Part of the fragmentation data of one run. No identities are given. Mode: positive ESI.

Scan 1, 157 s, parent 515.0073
186.9952 100%
268.9984 46%
104.9920 33%

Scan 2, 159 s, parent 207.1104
189.2319 100%
179.2081 31%
121.1350 29%
161.1382 28%
165.1087 28%
135.1069 14%
131.0876 13%
129.1332 12%
175.1176 10%
164.2083 9%
133.0721 8%
117.0693 8%
146.9749 8%
151.1804 7%

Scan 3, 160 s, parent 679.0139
268.9984 100%
186.9953 49%
104.9920 12%

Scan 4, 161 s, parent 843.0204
678.9854 100%
760.9702 38%
514.9853 18%
596.9890 6%

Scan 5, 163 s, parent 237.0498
205.0578 100%
219.1014 64%
179.1022 19%
119.0265 18%
191.1297 18%
209.2565 15%
104.1156 12%
123.0781 11%
162.0663 10%
175.1424 9%
171.1674 9%
177.1365 9%
149.1536 6%
135.0872 5%

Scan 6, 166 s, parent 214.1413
196.2429 100%
197.0541 46%
195.2180 43%
154.1277 41%
141.1766 34%
111.0201 28%
116.1410 26%
168.1452 20%
153.0631 19%
169.0153 19%
121.1126 17%
136.1399 11%
85.9749 7%
181.1681 6%

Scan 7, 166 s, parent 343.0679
310.9978 100%
343.0634 77%
198.0576 68%
255.1894 12%
137.9758 12%
261.0698 12%
325.2905 7%
211.1202 6%
241.1464 6%

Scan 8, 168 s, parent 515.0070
186.9953 100%
268.9984 48%
104.9921 32%
128.9536 4%

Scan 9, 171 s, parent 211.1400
193.0518 100%
183.1747 20%
151.0837 16%
123.0988 13%
165.1973 12%
194.0989 11%
175.1257 10%
83.1130 9%
147.1534 9%
192.1055 8%
169.2118 8%
153.0841 7%
125.0437 5%
161.0841 5%

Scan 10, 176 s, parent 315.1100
187.1117 100%
226.1814 34%
269.1909 25%
297.1851 25%
283.1065 23%
255.1118 18%
283.0082 17%
121.0641 13%
272.3114 12%
150.0197 12%
156.8503 12%

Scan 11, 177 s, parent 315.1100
297.1763 100%
187.0848 70%
269.2343 48%
283.1727 35%
255.1843 35%
226.1634 34%
298.1925 29%
273.1939 23%
217.0804 20%
287.3124 20%
181.1142 16%
257.2977 16%
209.1569 12%
165.1633 12%

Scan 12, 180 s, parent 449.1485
393.0860 100%
337.0236 55%
449.1478 15%
260.9921 6%

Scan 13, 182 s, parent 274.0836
133.0830 100%
159.0805 18%
134.0861 7%
257.0563 5%
239.1270 4%

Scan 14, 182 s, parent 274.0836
256.9665 100%
133.1478 11%
239.1126 8%
134.1593 4%

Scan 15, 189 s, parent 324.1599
291.1017 100%
263.1499 12%
294.1384 11%
292.1114 8%
306.2022 7%
305.2082 5%
290.2484 4%

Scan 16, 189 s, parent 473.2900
473.2855 100%
373.1969 30%
333.1656 8%
409.1753 7%
426.2846 4%
102.0911 3%
125.0961 3%
302.1958 2%
184.1698 2%
417.2240 2%
326.1963 2%
202.1075 1%

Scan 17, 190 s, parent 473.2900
373.1606 100%
333.1366 20%
426.2237 18%
455.2043 10%
302.2637 8%
409.1945 8%
417.2053 6%
456.1296 4%
184.1652 4%

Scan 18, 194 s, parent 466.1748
393.0861 100%
337.0241 21%
466.1692 6%
449.1519 5%
283.0079 4%

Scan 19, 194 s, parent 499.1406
443.0783 100%
387.0159 32%
245.0937 29%
189.0311 22%
198.9922 18%
499.1408 10%
213.0079 8%

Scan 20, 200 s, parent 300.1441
283.2124 100%
282.2904 71%
269.1783 40%
268.2928 24%
254.2421 18%
259.1121 16%
212.2137 15%
258.1847 12%
265.1633 10%
88.1006 10%
240.2074 9%
281.2844 8%
226.2198 8%
257.2455 8%

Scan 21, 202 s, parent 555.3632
423.2778 100%
298.1473 75%
341.2180 23%
216.1188 17%
166.2133 5%

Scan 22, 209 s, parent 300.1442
300.1413 100%
283.0943 73%
282.1708 42%
268.3244 16%
254.1704 10%
265.1996 9%
264.1611 8%
240.2515 7%
237.1776 7%
272.1799 7%
160.0960 6%
269.2020 5%
244.1895 5%
258.1996 5%

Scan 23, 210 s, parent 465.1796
433.1463 100%
387.1725 66%
409.1124 47%
331.1067 4%

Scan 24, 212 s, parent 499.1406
443.0785 100%
245.0938 35%
387.0161 32%
189.0312 25%
198.9923 20%
499.1409 9%

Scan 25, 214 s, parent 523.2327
465.1501 100%
505.2489 37%
423.2304 29%
463.2700 27%
479.2291 23%
449.1311 14%
506.2291 10%
467.3047 9%
514.1090 9%
504.3750 8%
491.2055 7%
239.2284 7%
403.3525 6%
461.3004 6%

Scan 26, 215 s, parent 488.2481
274.1277 100%
216.1261 84%
298.1551 8%
471.3174 8%
123.1269 6%
356.1808 5%

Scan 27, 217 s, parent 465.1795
433.1654 100%
387.2023 62%
409.1259 34%

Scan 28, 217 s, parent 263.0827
263.0832 100%
231.0570 22%
249.0676 13%
127.0154 1%

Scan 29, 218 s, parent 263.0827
245.1520 100%
203.1497 19%
217.2056 15%
205.1187 13%
235.2101 11%
231.1541 10%
221.1404 7%
167.1910 6%
219.1627 6%
165.0845 5%
207.2135 5%
109.1313 5%
151.1774 5%
149.1040 5%

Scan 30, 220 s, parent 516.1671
499.2080 100%
498.3024 18%
481.2195 7%
456.1040 7%
458.3129 7%
453.2935 4%
507.7849 4%
457.1733 4%

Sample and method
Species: Homo sapiens
Mass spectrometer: LTQ Velos ETD
This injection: clinical group: reference population, no known metabolic disease; material: cerebrospinal fluid; method: LC-MS/MS lipidomics, positive mode
Dataset: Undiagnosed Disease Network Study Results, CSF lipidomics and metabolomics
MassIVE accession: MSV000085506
